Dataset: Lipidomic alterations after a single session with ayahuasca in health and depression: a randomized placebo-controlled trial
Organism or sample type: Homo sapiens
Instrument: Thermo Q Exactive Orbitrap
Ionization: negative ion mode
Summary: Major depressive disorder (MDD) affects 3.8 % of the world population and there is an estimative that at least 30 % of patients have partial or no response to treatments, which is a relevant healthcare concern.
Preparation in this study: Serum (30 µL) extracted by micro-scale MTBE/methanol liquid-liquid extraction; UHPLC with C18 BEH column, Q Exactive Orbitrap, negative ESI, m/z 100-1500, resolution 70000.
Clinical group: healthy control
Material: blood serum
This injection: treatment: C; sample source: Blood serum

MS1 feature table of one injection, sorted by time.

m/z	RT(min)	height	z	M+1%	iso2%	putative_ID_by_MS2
124.9914	0.09	5.6e6	-	-	-	C2H6O4S [M-H]-
348.9026	0.15	9.2e5	1	14	11
133.0142	0.15	6.7e5	-	-	-	C4H5O5-
252.9148	0.15	5.0e5	-	-	-
426.8796	0.15	4.0e5	1	20	21
124.9914	0.20	4.1e6	-	-	-	C2H6O4S [M-H]-
141.0169	0.21	2.5e6	-	-	-
424.8561	0.35	5.5e5	1	27	55
347.8782	0.35	4.2e5	-	-	-
414.8709	0.39	4.4e5	-	-	-
412.8739	0.41	9.9e5	-	-	-
392.9070	0.43	6.0e5	-	-	-
235.9535	0.44	2.7e6	-	-	-
434.8612	0.44	5.2e5	-	-	-
295.9202	0.47	4.7e5	-	-	-
469.8854	0.48	7.0e5	-	-	-
313.9309	0.49	6.4e6	-	-	-
391.9082	0.53	2.4e6	-	-	-
315.9273	0.53	7.2e5	-	-	-
373.8975	0.53	5.5e5	-	-	-
355.9778	0.55	6.1e5	-	-	-
468.2816	0.61	7.7e5	-	-	-
380.0326	0.63	5.6e5	-	-	-
196.9961	0.74	6.3e6	-	-	-
195.9997	0.74	3.1e6	-	-	-
171.9811	0.75	2.7e6	-	-	-
127.0013	0.75	1.9e6	-	-	-
170.9847	0.75	6.0e5	-	-	-
127.0013	0.82	2.1e6	-	-	-
142.0202	0.85	2.8e6	1	2	7
396.9307	0.85	5.9e5	-	-	-
242.1762	0.87	6.7e5	1	11	-	C13H24NO3-
293.1760	0.88	3.3e6	1	21	-
141.0531	0.88	5.4e5	-	-	-
127.0013	0.89	2.1e6	-	-	-
254.9611	0.89	2.0e6	-	-	-
305.0233	0.89	1.9e6	1	11	-
387.0262	0.89	6.3e5	-	-	-
336.9641	0.91	5.0e5	-	-	-
141.0111	0.92	4.9e5	-	-	-
314.9282	0.93	1.2e6	-	-	-
414.8870	0.96	4.2e5	1	23	-
141.0112	0.99	4.8e5	-	-	-
435.2023	1.03	7.0e5	1	29	-
142.0202	1.08	2.6e6	-	-	-
311.1687	1.08	1.0e6	1	20	-
477.2129	1.08	9.5e5	1	24	-
127.0013	1.15	1.9e6	-	-	-
127.0013	1.22	1.6e6	-	-	-
325.1842	1.22	1.3e6	1	19	-
339.1998	1.39	8.5e5	1	23	-
156.9907	1.40	4.6e6	1	4	7
473.2179	1.40	1.1e6	1	28	-
448.1743	1.55	6.2e6	1	20	3
445.1997	1.55	3.8e6	1	24	4
421.1553	1.55	3.1e6	1	22	29
469.1398	1.55	5.6e5	1	22	32
127.0013	1.57	1.4e6	-	-	-
154.9474	1.83	6.1e6	-	-	-
141.0169	1.91	8.5e7	1	4	1
223.0200	1.91	4.8e6	1	6	2
305.0232	1.91	3.4e6	1	8	-
127.0013	1.91	2.5e6	1	3	-
387.0262	1.91	1.2e6	1	10	-
116.9725	1.91	5.0e5	-	-	-
119.9470	1.92	1.3e6	-	-	-
146.9659	1.93	2.1e7	1	0	-
121.9441	1.93	4.1e5	-	-	-
374.8945	2.30	7.0e5	-	-	-
127.0013	2.44	1.3e6	-	-	-
127.0013	2.66	1.2e6	-	-	-
370.8687	2.91	7.9e5	-	-	-
119.9470	3.07	9.3e5	-	-	-
167.9317	3.21	3.5e6	-	-	-
209.9690	3.22	4.9e5	-	-	-
218.9991	3.33	4.5e5	-	-	-
456.9953	3.34	9.2e5	-	-	-
217.0389	3.34	6.8e5	-	-	-
220.9959	3.40	1.6e6	1	7	-
216.9920	3.40	5.4e5	-	-	-
256.9460	3.40	4.2e5	-	-	-
441.0177	3.40	4.2e5	-	-	-
201.0255	3.41	2.7e7	1	10	14
218.0063	3.41	4.8e6	1	18	-
283.0286	3.41	2.4e6	1	16	-
359.0147	3.41	2.3e6	-	-	-
187.0098	3.41	1.1e6	-	-	-
374.9921	3.43	2.9e6	1	12	-
236.9922	3.44	4.3e6	-	-	-
254.9486	3.44	2.4e6	-	-	-
208.9346	3.44	2.0e6	-	-	-
210.9317	3.44	8.3e5	-	-	-
270.9261	3.44	5.8e5	-	-	-
217.0139	3.44	4.6e5	-	-	-
288.9090	3.45	8.9e5	-	-	-
238.9895	3.45	6.9e5	-	-	-
237.9924	3.45	5.8e5	1	16	-
360.0166	3.45	4.5e5	-	-	-
255.9486	3.45	4.3e5	-	-	-
235.9535	3.52	1.2e6	-	-	-
286.9120	3.53	2.1e6	-	-	-
391.9082	3.60	8.8e5	-	-	-
364.8891	3.60	6.7e5	-	-	-
313.9310	3.65	2.6e6	-	-	-
355.9778	3.65	4.9e5	-	-	-
346.8786	3.65	4.4e5	-	-	-
287.9115	3.68	4.0e5	-	-	-
361.2596	3.80	1.3e6	1	23	-	C19H37O6-
281.2487	4.03	1.4e6	-	-	-
169.9288	4.33	1.2e6	-	-	-
389.2910	5.22	7.8e6	1	23	3
365.2463	5.22	6.0e5	1	19	28
695.3122	5.23	8.4e5	1	40	12
112.9857	5.40	1.3e6	-	-	-	C2F3O2-
441.2630	5.43	9.9e6	1	26	38
489.2478	5.43	6.9e5	-	-	-
380.0326	5.43	6.0e5	1	25	-
540.3212	5.43	5.5e5	-	-	-
377.0581	5.43	4.0e5	1	25	-
365.2464	5.44	1.8e7	1	20	33
124.9914	5.44	1.6e6	-	-	-
353.0138	5.44	8.6e5	1	30	46
389.2911	5.45	1.7e8	1	23	3
375.2753	5.45	4.1e6	1	23	-
317.0369	5.46	8.6e5	1	15	17
618.2988	5.46	4.4e5	-	-	-
591.2796	5.46	4.1e5	-	-	-
280.9741	5.46	4.0e5	-	-	-
519.2790	5.49	8.0e5	1	33	-
158.9754	5.49	3.9e5	-	-	-
250.9815	5.51	4.1e5	-	-	-
364.8891	5.70	4.2e5	-	-	-
146.9659	5.74	1.8e7	-	-	-
169.9288	5.74	1.0e6	-	-	-
313.9310	5.79	1.6e6	-	-	-
283.2643	5.84	1.3e7	1	20	2
365.2670	5.84	5.0e5	1	26	-
379.2522	5.86	4.8e5	-	-	-
167.9317	6.05	3.2e6	-	-	-
403.3065	6.33	4.3e5	1	24	-
391.9082	6.62	4.7e5	-	-	-
209.9690	7.06	4.2e5	-	-	-
417.3222	7.11	5.0e6	1	24	4	C23H45O6-
393.2779	7.11	4.2e5	1	36	44
468.2818	7.45	2.3e7	1	26	5
441.2630	7.45	1.2e7	1	27	36
489.2476	7.45	1.3e6	1	26	39
618.2988	7.45	6.8e5	1	35	19
591.2800	7.45	4.8e5	1	37	41
417.3223	7.47	1.1e8	1	26	4
393.2779	7.47	1.2e7	1	24	30
403.3065	7.47	2.7e6	1	26	4
112.9856	7.47	1.5e6	-	-	-
519.2790	7.47	1.5e6	1	30	7
540.3213	7.47	7.8e5	1	36	15
353.0138	7.47	6.9e5	1	26	49
380.0325	7.47	5.3e5	1	33	-
420.2969	7.48	6.3e5	1	28	-
546.2590	8.02	1.9e6	-	-	-
547.2613	8.13	7.0e5	-	-	-
775.6139	8.13	5.0e5	-	-	-
778.5885	8.13	4.2e5	-	-	-
761.5815	8.13	4.0e5	-	-	-
112.9857	8.28	1.7e6	-	-	-
521.2372	8.32	5.1e5	1	41	-
470.2795	8.33	2.0e6	1	28	-
520.2413	8.33	4.7e5	-	-	-
437.2766	8.37	5.0e5	1	33	-
489.2474	8.38	1.5e6	-	-	-
279.2330	8.39	5.5e5	-	-	-
490.2509	8.48	5.2e5	-	-	-
465.0412	8.49	4.5e5	-	-	-
459.3280	8.53	5.3e5	1	44	-
466.2819	8.53	4.6e5	-	-	-
337.2360	8.53	4.4e5	-	-	-
686.5687	8.62	6.3e5	-	-	-
445.3536	8.66	3.0e6	1	29	-
683.5943	8.66	9.6e5	1	49	-
452.2950	8.70	4.4e6	-	-	-
390.3125	8.70	2.3e6	-	-	-
465.2731	8.70	1.8e6	1	35	-
365.2663	8.70	7.5e5	-	-	-
662.5284	8.71	6.2e5	1	33	-
697.3269	8.71	4.0e5	-	-	-
465.3075	8.75	3.0e8	1	34	7
468.2818	8.75	3.8e7	1	27	-
441.2632	8.75	2.9e7	1	26	35
451.2921	8.75	1.8e7	-	-	-
389.3094	8.75	1.0e7	-	-	-
591.2799	8.75	5.6e6	1	48	48
618.2989	8.75	4.8e6	1	39	17
519.2790	8.75	4.3e6	1	32	-
689.5580	8.75	1.9e6	1	61	-
661.5260	8.75	1.1e6	-	-	-
853.5902	8.75	9.0e5	1	59	23
491.2437	8.75	8.5e5	-	-	-
639.2641	8.75	8.0e5	1	48	58
539.3251	8.75	8.0e5	-	-	-
405.2862	8.76	7.5e6	1	28	-
493.3386	8.76	5.2e6	-	-	-
